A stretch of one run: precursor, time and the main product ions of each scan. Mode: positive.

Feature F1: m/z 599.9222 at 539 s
  227.200 / 100
  255.231 / 70
  228.203 / 36
  597.438 / 31
  166.098 / 27
  171.140 / 20
  597.512 / 17
  236.152 / 16
  87.041 / 15
  325.218 / 15

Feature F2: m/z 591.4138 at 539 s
  255.233 / 100
  227.197 / 38
  311.291 / 34
  591.410 / 27
  228.198 / 26
  253.217 / 21
  248.169 / 18
  589.405 / 18
  259.748 / 16
  178.163 / 15

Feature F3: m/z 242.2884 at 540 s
  85.100 / 100
  159.069 / 64
  215.105 / 45
  164.040 / 43
  203.880 / 34
  179.088 / 32
  143.164 / 29

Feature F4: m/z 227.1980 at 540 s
  227.199 / 100
  124.120 / 9
  198.099 / 7
  97.104 / 7
  95.053 / 6

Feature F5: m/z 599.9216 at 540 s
  255.228 / 100
  227.194 / 90
  597.436 / 67
  166.096 / 43
  599.925 / 35
  597.518 / 29
  115.089 / 20
  162.101 / 20
  354.070 / 19
  167.081 / 17

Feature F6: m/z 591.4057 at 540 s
  227.202 / 100
  255.233 / 96
  311.292 / 81
  310.313 / 31
  243.190 / 30
  211.217 / 28
  589.395 / 27
  589.574 / 27
  198.906 / 27
  175.129 / 25

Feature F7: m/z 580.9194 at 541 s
  255.231 / 100
  227.200 / 92
  117.091 / 63
  98.981 / 51
  579.255 / 51
  215.144 / 44
  283.259 / 35
  233.177 / 32
  284.290 / 31
  206.145 / 30

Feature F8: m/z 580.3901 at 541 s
  580.389 / 100
  255.230 / 26
  227.200 / 21
  578.422 / 12
  186.124 / 9
  98.980 / 9
  577.905 / 8
  117.089 / 7
  175.133 / 6
  244.162 / 4

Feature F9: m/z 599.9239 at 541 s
  599.927 / 100
  255.229 / 95
  227.201 / 82
  283.261 / 44
  199.166 / 42
  597.443 / 37
  597.509 / 35
  153.091 / 32
  166.093 / 31
  98.980 / 29

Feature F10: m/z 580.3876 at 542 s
  580.388 / 100
  255.229 / 11
  227.196 / 8
  117.090 / 5
  578.418 / 5
  577.920 / 5
  273.186 / 3
  175.132 / 3
  282.280 / 2
  227.163 / 2

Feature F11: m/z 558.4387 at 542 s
  124.084 / 100
  227.194 / 49
  255.229 / 41
  125.087 / 18
  126.062 / 12
  126.084 / 9
  119.093 / 8
  265.255 / 8
  176.132 / 7
  290.820 / 7

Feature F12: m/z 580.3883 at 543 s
  580.388 / 100
  227.197 / 9
  255.228 / 8
  577.912 / 7
  435.358 / 4
  578.417 / 4
  117.090 / 3
  282.280 / 3
  98.981 / 3
  324.286 / 3

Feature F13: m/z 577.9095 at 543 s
  227.202 / 100
  255.230 / 90
  577.903 / 74
  575.403 / 44
  324.287 / 44
  576.378 / 44
  575.365 / 34
  447.306 / 33
  282.270 / 32
  310.311 / 27

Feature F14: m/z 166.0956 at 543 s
  166.096 / 100
  124.085 / 80
  84.043 / 13
  123.088 / 6
  150.064 / 4
  84.060 / 3
  121.061 / 3
  85.039 / 3

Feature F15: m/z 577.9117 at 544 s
  575.377 / 100
  576.384 / 68
  227.197 / 43
  282.285 / 43
  324.290 / 29
  80.061 / 16
  118.108 / 16
  429.275 / 16
  575.142 / 15
  283.123 / 15

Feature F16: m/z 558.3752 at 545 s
  558.375 / 100
  124.085 / 31
  227.197 / 8
  126.063 / 6
  255.233 / 5
  555.893 / 5
  98.983 / 4
  125.066 / 4
  123.089 / 2
  256.242 / 2

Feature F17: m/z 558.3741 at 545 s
  558.378 / 100
  124.085 / 42
  255.229 / 10
  125.087 / 9
  126.066 / 6
  227.205 / 5
  503.325 / 5
  117.087 / 5
  256.233 / 5
  555.915 / 5

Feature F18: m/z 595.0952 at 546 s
  117.091 / 100
  311.293 / 36
  186.121 / 34
  175.128 / 23
  273.191 / 21
  233.175 / 20
  310.311 / 19
  309.324 / 18
  81.032 / 17
  201.801 / 16

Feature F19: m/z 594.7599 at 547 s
  117.089 / 100
  175.132 / 66
  186.122 / 61
  233.172 / 41
  215.142 / 37
  81.029 / 30
  311.294 / 23
  273.185 / 23
  244.166 / 20
  291.213 / 16

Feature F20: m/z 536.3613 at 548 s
  536.362 / 100
  282.286 / 17
  198.906 / 11
  533.403 / 9
  101.067 / 9
  199.905 / 9
  533.349 / 8
  147.115 / 7
  283.266 / 7
  281.295 / 6

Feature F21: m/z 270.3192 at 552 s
  225.108 / 100
  268.113 / 46

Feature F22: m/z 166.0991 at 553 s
  166.096 / 100
  124.086 / 88
  83.058 / 12
  84.042 / 9
  125.068 / 5
  138.068 / 4
  121.026 / 4
  149.063 / 3
  148.082 / 3
  138.102 / 3

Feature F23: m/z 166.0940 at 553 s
  166.096 / 100
  124.086 / 97
  125.069 / 8
  148.079 / 6
  137.068 / 5
  126.082 / 4
  85.037 / 3

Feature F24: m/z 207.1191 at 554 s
  207.122 / 100
  165.116 / 38
  150.064 / 21
  166.098 / 21
  148.082 / 14
  188.114 / 9
  83.059 / 8
  107.061 / 8
  123.094 / 8
  163.081 / 7

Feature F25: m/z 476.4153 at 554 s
  98.983 / 100
  435.358 / 21
  267.167 / 13
  432.351 / 10
  116.996 / 7
  431.350 / 6
  233.033 / 5
  167.067 / 5
  292.314 / 5
  99.115 / 4

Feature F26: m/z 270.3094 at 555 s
  270.312 / 100
  200.015 / 6
  243.127 / 5
  242.144 / 4

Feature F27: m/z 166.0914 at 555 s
  124.085 / 100
  84.042 / 7
  82.027 / 4
  125.069 / 4
  148.085 / 4
  83.053 / 3

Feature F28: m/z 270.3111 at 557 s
  270.312 / 100
  230.138 / 13
  80.946 / 10
  85.099 / 9
  212.044 / 8
  176.141 / 7
  213.114 / 7
  147.058 / 6

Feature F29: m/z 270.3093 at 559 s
  230.144 / 100
  85.099 / 89
  172.071 / 49
  229.105 / 49
  252.261 / 49
  97.041 / 42
  126.065 / 40
  92.104 / 36

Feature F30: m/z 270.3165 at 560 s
  85.100 / 100
  211.214 / 82
  165.160 / 67
  211.037 / 56
  209.090 / 54
  230.128 / 46
  186.108 / 44

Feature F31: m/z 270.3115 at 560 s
  270.315 / 100
  156.008 / 7
  190.100 / 5
  230.121 / 4
  256.108 / 4
  163.121 / 4
  83.083 / 3
  116.057 / 3

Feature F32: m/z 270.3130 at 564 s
  270.315 / 100
  156.009 / 6
  177.150 / 4
  187.068 / 4

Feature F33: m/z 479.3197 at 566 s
  98.982 / 100
  479.319 / 51
  435.365 / 20
  267.175 / 14
  116.991 / 10
  268.178 / 6
  476.412 / 6
  477.298 / 5
  311.136 / 5
  436.373 / 4

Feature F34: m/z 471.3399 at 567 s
  471.333 / 100
  412.325 / 27
  77.005 / 10
  305.056 / 9
  104.989 / 8
  323.117 / 8
  310.140 / 7
  469.391 / 7
  346.247 / 6
  193.115 / 6

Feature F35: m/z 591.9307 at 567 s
  255.232 / 100
  588.407 / 53
  264.266 / 43
  591.936 / 37
  589.415 / 35
  283.262 / 34
  183.175 / 33
  557.303 / 31
  588.558 / 30
  589.353 / 27

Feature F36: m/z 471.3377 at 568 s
  471.336 / 100
  104.991 / 12
  285.819 / 9
  468.763 / 9
  200.196 / 8
  239.143 / 7
  424.181 / 6
  468.377 / 5
  469.337 / 4
  233.022 / 4

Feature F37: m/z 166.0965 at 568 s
  124.086 / 100
  166.096 / 93
  148.084 / 11
  83.059 / 7
  125.068 / 6
  125.089 / 6
  147.090 / 3
  109.073 / 3
  150.059 / 2
  84.081 / 2

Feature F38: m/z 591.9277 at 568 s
  591.926 / 100
  283.259 / 82
  255.228 / 66
  310.306 / 56
  227.204 / 44
  588.574 / 38
  228.206 / 33
  589.392 / 31
  586.093 / 30
  301.209 / 29

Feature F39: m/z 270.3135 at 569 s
  270.313 / 100
  230.137 / 15
  223.958 / 11
  227.210 / 8
  102.066 / 7
  244.133 / 7
  133.076 / 7
  135.003 / 6
  213.112 / 6
  232.115 / 6

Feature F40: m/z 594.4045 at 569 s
  594.404 / 100
  227.199 / 5
  255.233 / 4
  591.929 / 4
  283.261 / 3
  592.434 / 3
  591.383 / 2
  284.266 / 2
  310.304 / 2
  256.230 / 1

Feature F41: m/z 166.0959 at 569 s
  166.096 / 100
  124.085 / 58
  125.088 / 7
  86.873 / 3
  107.056 / 3
  148.077 / 2
  98.062 / 2
  149.063 / 2

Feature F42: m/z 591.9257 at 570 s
  227.201 / 100
  283.262 / 88
  588.536 / 43
  591.928 / 43
  588.400 / 41
  85.099 / 35
  255.239 / 35
  284.270 / 28
  327.332 / 28
  589.342 / 25

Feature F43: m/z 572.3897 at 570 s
  572.393 / 100
  255.227 / 17
  570.417 / 11
  569.910 / 9
  569.399 / 7
  570.306 / 5
  171.109 / 4
  570.548 / 4
  108.078 / 4
  227.923 / 4

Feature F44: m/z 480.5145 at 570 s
  480.508 / 100
  98.983 / 10
  256.258 / 10
  311.133 / 9
  253.049 / 5
  257.267 / 5
  177.110 / 4
  460.288 / 4
  227.201 / 4
  242.282 / 4

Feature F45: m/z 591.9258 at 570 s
  227.195 / 100
  589.426 / 56
  588.547 / 44
  588.398 / 40
  255.230 / 39
  310.312 / 37
  283.260 / 36
  158.119 / 30
  502.040 / 30
  327.351 / 28

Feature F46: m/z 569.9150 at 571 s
  283.285 / 100
  284.286 / 69
  567.560 / 69
  531.850 / 67
  234.804 / 51
  256.231 / 50
  311.312 / 46
  569.923 / 44
  316.265 / 40
  133.077 / 39

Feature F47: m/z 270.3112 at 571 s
  148.083 / 100
  230.134 / 100
  235.199 / 64
  151.081 / 55
  230.158 / 45
  124.085 / 42
  227.216 / 40
  133.098 / 36
  181.083 / 31

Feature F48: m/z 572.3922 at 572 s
  572.393 / 100
  569.419 / 6
  569.467 / 6
  283.261 / 5
  570.464 / 5
  228.204 / 5
  570.422 / 4
  123.114 / 4
  561.220 / 3
  309.147 / 3

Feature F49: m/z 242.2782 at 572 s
  242.281 / 100
  85.101 / 12
  173.116 / 6
  193.084 / 6
  121.069 / 5
  227.043 / 4
  216.099 / 4

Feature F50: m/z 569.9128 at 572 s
  227.199 / 100
  311.315 / 65
  282.276 / 49
  568.399 / 45
  239.160 / 44
  283.281 / 44
  472.300 / 44
  255.228 / 42
  436.886 / 37
  475.284 / 33

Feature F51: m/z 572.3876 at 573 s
  572.395 / 100
  227.196 / 10
  570.404 / 10
  135.116 / 7
  228.198 / 7
  93.067 / 6
  531.024 / 5
  545.372 / 5
  570.442 / 5
  570.535 / 5

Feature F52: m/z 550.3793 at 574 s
  550.376 / 100
  479.329 / 25
  480.323 / 18
  509.409 / 12
  547.351 / 12
  527.268 / 11
  548.361 / 8
  421.283 / 8
  113.040 / 7
  285.281 / 7

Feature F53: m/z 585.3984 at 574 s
  585.401 / 100
  283.261 / 49
  284.268 / 19
  247.248 / 17
  265.247 / 15
  309.277 / 15
  582.450 / 15
  135.118 / 14
  151.087 / 13
  285.291 / 12

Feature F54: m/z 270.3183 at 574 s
  99.113 / 100
  230.137 / 73
  198.083 / 68
  156.080 / 63
  124.086 / 55
  226.103 / 55
  231.139 / 55
  127.070 / 53

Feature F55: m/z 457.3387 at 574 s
  457.340 / 100
  455.337 / 21
  183.025 / 10
  455.534 / 10
  333.197 / 8
  289.163 / 7
  454.284 / 7
  222.973 / 7
  423.265 / 7
  288.111 / 6

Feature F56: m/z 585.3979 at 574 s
  585.404 / 100
  283.265 / 25
  265.249 / 24
  583.400 / 23
  248.860 / 8
  515.046 / 8
  180.097 / 8
  152.151 / 7
  116.078 / 7
  153.095 / 6

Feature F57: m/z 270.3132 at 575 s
  270.314 / 100
  85.100 / 19
  160.087 / 11
  162.058 / 10
  198.112 / 8
  148.088 / 8
  193.083 / 8
  169.116 / 7
  97.099 / 6

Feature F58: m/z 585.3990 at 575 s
  585.400 / 100
  582.365 / 38
  252.268 / 22
  283.264 / 19
  583.394 / 19
  583.445 / 19
  525.501 / 17
  582.875 / 16
  248.850 / 16
  582.294 / 15

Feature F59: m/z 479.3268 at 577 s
  479.324 / 100
  98.982 / 55
  436.364 / 10
  116.993 / 10
  267.177 / 9
  311.133 / 8
  284.290 / 7
  435.351 / 7
  228.227 / 5
  256.267 / 4

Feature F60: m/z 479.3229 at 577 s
  479.321 / 100
  98.983 / 36
  267.167 / 11
  311.136 / 7
  435.359 / 6
  268.169 / 6
  329.156 / 4
  436.371 / 4
  228.231 / 4
  124.935 / 4

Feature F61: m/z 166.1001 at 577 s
  124.084 / 100
  84.042 / 14
  148.082 / 9
  149.071 / 8
  125.074 / 8
  107.057 / 6
  123.091 / 3
  108.045 / 2
  150.061 / 2

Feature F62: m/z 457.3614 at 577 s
  289.156 / 100
  455.354 / 63
  455.313 / 44
  415.159 / 41
  174.143 / 39
  259.221 / 39
  332.288 / 33
  210.021 / 27

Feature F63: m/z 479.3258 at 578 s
  479.322 / 100
  98.982 / 36
  435.356 / 9
  311.136 / 5
  312.134 / 4
  140.068 / 2
  90.973 / 2
  337.106 / 2
  158.155 / 2
  151.073 / 2

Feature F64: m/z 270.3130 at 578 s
  270.314 / 100
  148.084 / 8
  228.064 / 7
  229.171 / 6
  184.886 / 5
  98.058 / 5
  80.946 / 4
  199.085 / 4

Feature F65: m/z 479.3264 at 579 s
  479.325 / 100
  98.982 / 29
  124.935 / 10
  435.369 / 6
  311.136 / 5
  227.211 / 5
  267.173 / 5
  171.207 / 4
  312.135 / 4
  268.181 / 3

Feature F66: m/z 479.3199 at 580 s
  479.323 / 100
  98.982 / 38
  435.373 / 10
  311.130 / 7
  477.263 / 5
  436.356 / 5
  124.933 / 4
  366.163 / 4
  421.695 / 3
  116.979 / 3

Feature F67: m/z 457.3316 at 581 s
  199.165 / 100
  304.987 / 69
  454.258 / 63
  455.064 / 57
  184.874 / 51
  219.117 / 51
  369.222 / 51
  454.344 / 51
  455.328 / 49

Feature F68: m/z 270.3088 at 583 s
  132.064 / 100
  85.099 / 89
  107.057 / 86
  116.103 / 82
  101.068 / 71
  268.259 / 64
  187.081 / 61
  267.220 / 57

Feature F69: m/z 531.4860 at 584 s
  531.492 / 100
  529.371 / 14
  101.069 / 12
  529.322 / 9
  199.128 / 8
  226.948 / 7
  283.267 / 6
  528.392 / 5
  204.152 / 5
  98.068 / 4

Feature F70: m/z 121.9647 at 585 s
  121.965 / 100
  83.062 / 16

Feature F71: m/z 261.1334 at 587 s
  90.974 / 100
  158.095 / 67
  134.070 / 54
  135.054 / 52
  133.073 / 44
  201.014 / 33

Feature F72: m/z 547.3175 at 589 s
  479.316 / 100
  545.361 / 17
  547.310 / 16
  311.142 / 14
  480.319 / 13
  481.334 / 11
  545.389 / 11
  545.539 / 10
  213.052 / 10
  481.271 / 8

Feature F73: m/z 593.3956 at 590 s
  593.402 / 100
  525.392 / 17
  590.418 / 15
  312.304 / 14
  526.392 / 14
  353.978 / 12
  117.056 / 11
  109.103 / 11
  591.394 / 11
  257.067 / 11

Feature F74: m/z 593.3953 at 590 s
  593.396 / 100
  590.395 / 19
  591.360 / 18
  529.036 / 9
  562.395 / 9
  121.104 / 8
  591.434 / 8
  389.033 / 7
  161.057 / 7
  206.140 / 7

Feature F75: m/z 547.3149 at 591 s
  479.322 / 100
  545.365 / 25
  480.327 / 17
  547.319 / 16
  311.135 / 13
  481.329 / 10
  544.389 / 9
  124.931 / 9
  157.096 / 8
  133.092 / 7

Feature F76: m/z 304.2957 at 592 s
  304.299 / 100
  168.036 / 41
  190.012 / 22
  287.159 / 21
  212.260 / 19
  195.883 / 18
  245.122 / 14
  170.026 / 13
  212.239 / 13
  191.082 / 10

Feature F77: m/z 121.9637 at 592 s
  121.960 / 100
  95.059 / 30

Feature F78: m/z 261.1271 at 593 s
  261.130 / 100
  206.119 / 11
  187.065 / 8
  244.164 / 8
  188.116 / 7
  126.025 / 7
  216.118 / 6
  90.976 / 6
  175.109 / 6
  259.272 / 5

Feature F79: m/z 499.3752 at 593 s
  499.368 / 100
  133.021 / 33
  457.345 / 22
  458.368 / 9
  232.079 / 7
  412.324 / 7
  98.983 / 6
  192.148 / 6
  496.301 / 6
  162.995 / 6

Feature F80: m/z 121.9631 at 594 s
  121.963 / 100
  105.071 / 26

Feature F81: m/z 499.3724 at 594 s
  499.369 / 100
  133.022 / 22
  457.337 / 5
  411.352 / 5
  496.568 / 5
  457.277 / 5
  400.839 / 4
  412.325 / 4
  432.151 / 3
  497.332 / 3

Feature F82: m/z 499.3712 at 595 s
  499.369 / 100
  133.022 / 27
  457.334 / 5
  496.572 / 4
  226.953 / 4
  101.073 / 3
  134.026 / 3
  409.102 / 3
  458.346 / 3
  362.918 / 3

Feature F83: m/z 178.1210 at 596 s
  178.121 / 100
  119.063 / 8
  91.053 / 8
  149.084 / 8
  146.093 / 7
  136.090 / 6
  92.051 / 6
  123.116 / 5

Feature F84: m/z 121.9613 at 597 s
  121.963 / 100
  96.080 / 15

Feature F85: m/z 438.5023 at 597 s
  98.983 / 100
  438.498 / 44
  399.037 / 13
  268.178 / 11
  243.285 / 8
  132.986 / 8
  211.034 / 7
  233.027 / 7
  152.013 / 6
  204.073 / 6

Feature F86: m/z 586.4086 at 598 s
  586.407 / 100
  583.388 / 35
  223.147 / 17
  103.074 / 14
  583.295 / 13
  150.101 / 13
  284.277 / 12
  415.141 / 11
  124.083 / 9
  337.896 / 9

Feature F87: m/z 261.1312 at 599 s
  261.130 / 100
  90.975 / 13
  118.063 / 7
  187.110 / 7
  191.965 / 6
  192.112 / 6
  179.099 / 6
  259.118 / 6
  220.154 / 5
  138.104 / 5

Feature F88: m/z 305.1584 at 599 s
  305.155 / 100
  212.231 / 15
  303.142 / 10
  91.057 / 10
  168.042 / 8
  190.019 / 6
  151.006 / 6
  113.061 / 4
  184.893 / 4
  137.947 / 4

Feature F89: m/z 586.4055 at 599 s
  586.404 / 100
  584.898 / 10
  211.208 / 9
  583.432 / 9
  584.438 / 9
  572.330 / 7
  584.505 / 7
  582.987 / 7
  300.231 / 6
  349.263 / 6

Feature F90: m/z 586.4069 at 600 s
  586.414 / 100
  584.431 / 16
  550.726 / 15
  583.385 / 15
  175.132 / 11
  216.915 / 11
  584.562 / 10
  416.936 / 9
  155.098 / 9
  421.436 / 9

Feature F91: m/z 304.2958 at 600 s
  304.299 / 100
  168.034 / 29
  212.240 / 22
  258.008 / 18
  141.107 / 18
  190.012 / 14
  213.092 / 14
  212.212 / 14
  213.239 / 13
  91.051 / 13

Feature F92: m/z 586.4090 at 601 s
  586.406 / 100
  583.395 / 6
  87.041 / 6
  212.235 / 5
  548.535 / 4
  581.658 / 4
  584.562 / 4
  227.204 / 4
  516.238 / 4
  107.083 / 3

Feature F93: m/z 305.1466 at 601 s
  303.144 / 100
  212.239 / 87
  91.053 / 85
  168.034 / 72
  262.139 / 60
  244.134 / 58
  250.106 / 53
  165.052 / 45
  103.997 / 38
  303.174 / 34

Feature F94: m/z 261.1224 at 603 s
  126.023 / 100
  150.104 / 48
  218.155 / 36
  148.007 / 35
  176.142 / 33
  164.113 / 31
  221.191 / 29
  158.961 / 24

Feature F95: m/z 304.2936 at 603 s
  304.298 / 100
  212.235 / 86
  205.139 / 21
  158.960 / 19
  148.011 / 17
  135.055 / 17
  168.035 / 17
  271.078 / 15
  215.078 / 13
  87.974 / 12

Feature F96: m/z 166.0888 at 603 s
  124.085 / 100
  125.069 / 13
  83.058 / 8
  81.040 / 5
  107.049 / 5
  85.036 / 4
  149.109 / 4
  84.041 / 4
  147.087 / 3
  148.077 / 3

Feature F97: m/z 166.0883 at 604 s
  124.085 / 100
  125.070 / 8
  150.063 / 7
  83.060 / 7
  110.070 / 6
  149.083 / 4
  148.083 / 3

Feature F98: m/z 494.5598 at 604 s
  494.566 / 100
  260.022 / 8
  326.874 / 8
  457.332 / 7
  444.987 / 7
  453.302 / 6
  258.010 / 6
  256.134 / 5
  436.349 / 5
  227.197 / 5

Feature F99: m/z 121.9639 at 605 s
  121.962 / 100
  92.931 / 8

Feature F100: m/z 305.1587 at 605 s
  212.233 / 100
  190.020 / 77
  87.974 / 49
  90.977 / 36
  91.053 / 31
  213.243 / 31
  303.132 / 29
  210.092 / 20
  262.121 / 19
  161.015 / 18

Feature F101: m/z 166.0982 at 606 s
  124.085 / 100
  166.094 / 85
  125.068 / 11
  130.018 / 6
  125.103 / 6
  148.087 / 5
  83.059 / 5
  123.089 / 5
  107.963 / 5
  149.077 / 5

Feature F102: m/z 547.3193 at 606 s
  479.327 / 100
  480.323 / 12
  545.330 / 10
  545.496 / 10
  545.369 / 9
  547.320 / 7
  544.395 / 6
  545.534 / 5
  170.030 / 5
  312.132 / 5

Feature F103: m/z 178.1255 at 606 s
  119.047 / 100
  120.082 / 90
  137.070 / 90
  162.117 / 86
  91.055 / 83
  136.083 / 79
  84.044 / 69
  161.105 / 55

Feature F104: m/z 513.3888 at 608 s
  513.389 / 100
  511.388 / 17
  157.122 / 16
  197.980 / 15
  510.399 / 13
  511.004 / 12
  359.883 / 12
  224.865 / 12
  170.029 / 11
  89.053 / 11

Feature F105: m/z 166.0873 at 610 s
  124.085 / 100
  125.078 / 17
  148.086 / 17
  84.043 / 7
  142.969 / 6
  107.058 / 4
  149.080 / 3

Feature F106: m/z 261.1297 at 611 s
  261.131 / 100
  90.977 / 13
  195.032 / 8
  205.106 / 7
  259.161 / 6
  220.123 / 6
  159.052 / 5
  87.981 / 5
  216.029 / 5
  135.078 / 4

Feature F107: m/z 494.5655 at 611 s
  494.569 / 100
  98.985 / 7
  459.341 / 6
  185.107 / 5
  490.515 / 5
  261.117 / 4
  491.307 / 4
  175.028 / 4
  190.023 / 4
  267.179 / 4

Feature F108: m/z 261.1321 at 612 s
  261.129 / 100
  171.090 / 6
  90.975 / 5
  152.079 / 5
  126.025 / 4

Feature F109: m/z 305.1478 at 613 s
  303.143 / 100
  91.055 / 81
  212.236 / 79
  168.032 / 65
  147.012 / 56
  127.033 / 54
  87.977 / 49
  285.992 / 48
  169.033 / 41
  190.022 / 40

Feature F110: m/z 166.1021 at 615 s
  124.085 / 100
  125.083 / 14
  148.085 / 10
  80.940 / 6
  107.962 / 6
  108.042 / 5
  84.042 / 4
  83.060 / 4

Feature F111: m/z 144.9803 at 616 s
  121.964 / 100
  144.981 / 31
  131.959 / 30
  104.041 / 2

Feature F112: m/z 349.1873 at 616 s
  222.975 / 100
  288.173 / 100
  171.074 / 96
  231.051 / 64
  282.079 / 57

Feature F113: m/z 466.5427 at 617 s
  466.538 / 100
  176.067 / 10
  135.000 / 10
  197.075 / 9
  178.163 / 9
  267.151 / 8
  123.083 / 8
  226.911 / 8
  254.978 / 8
  184.887 / 7

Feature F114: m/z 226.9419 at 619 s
  90.975 / 100
  158.963 / 63
  184.203 / 8
  168.035 / 7
  142.993 / 5

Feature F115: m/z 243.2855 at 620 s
  243.285 / 100
  107.967 / 20
  85.100 / 17
  99.114 / 13
  199.952 / 12
  201.102 / 12
  199.124 / 10

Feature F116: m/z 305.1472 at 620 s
  212.236 / 100
  168.039 / 86
  258.001 / 40
  213.238 / 34
  91.054 / 28
  118.971 / 18
  171.997 / 17
  303.119 / 17
  147.011 / 16
  152.005 / 15

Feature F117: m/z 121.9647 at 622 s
  121.964 / 100
  108.946 / 9

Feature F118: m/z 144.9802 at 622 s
  121.964 / 100
  144.981 / 41
  131.959 / 16

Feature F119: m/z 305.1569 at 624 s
  305.158 / 100
  168.036 / 23
  212.233 / 18
  170.023 / 11
  303.136 / 10
  265.215 / 9
  245.175 / 8
  113.061 / 8
  259.089 / 7
  176.076 / 6

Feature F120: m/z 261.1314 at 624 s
  261.130 / 100
  180.069 / 6
  133.070 / 6
  138.128 / 5
  159.117 / 5
  91.977 / 5
  243.132 / 4
  247.119 / 4

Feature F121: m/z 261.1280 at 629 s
  261.128 / 100
  87.974 / 5
  177.094 / 4

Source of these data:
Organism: Homo sapiens
Mass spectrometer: maXis impact HD
Preparation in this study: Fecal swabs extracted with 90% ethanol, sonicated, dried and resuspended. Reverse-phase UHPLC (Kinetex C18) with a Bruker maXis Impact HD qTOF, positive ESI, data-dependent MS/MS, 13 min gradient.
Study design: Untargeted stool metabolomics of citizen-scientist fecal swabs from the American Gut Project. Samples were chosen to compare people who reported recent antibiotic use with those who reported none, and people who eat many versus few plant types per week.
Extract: 90% ethanol-water
Method: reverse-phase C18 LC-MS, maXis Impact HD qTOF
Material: stool (fecal swab)
Project: American Gut Phase 1 - Metabolomics
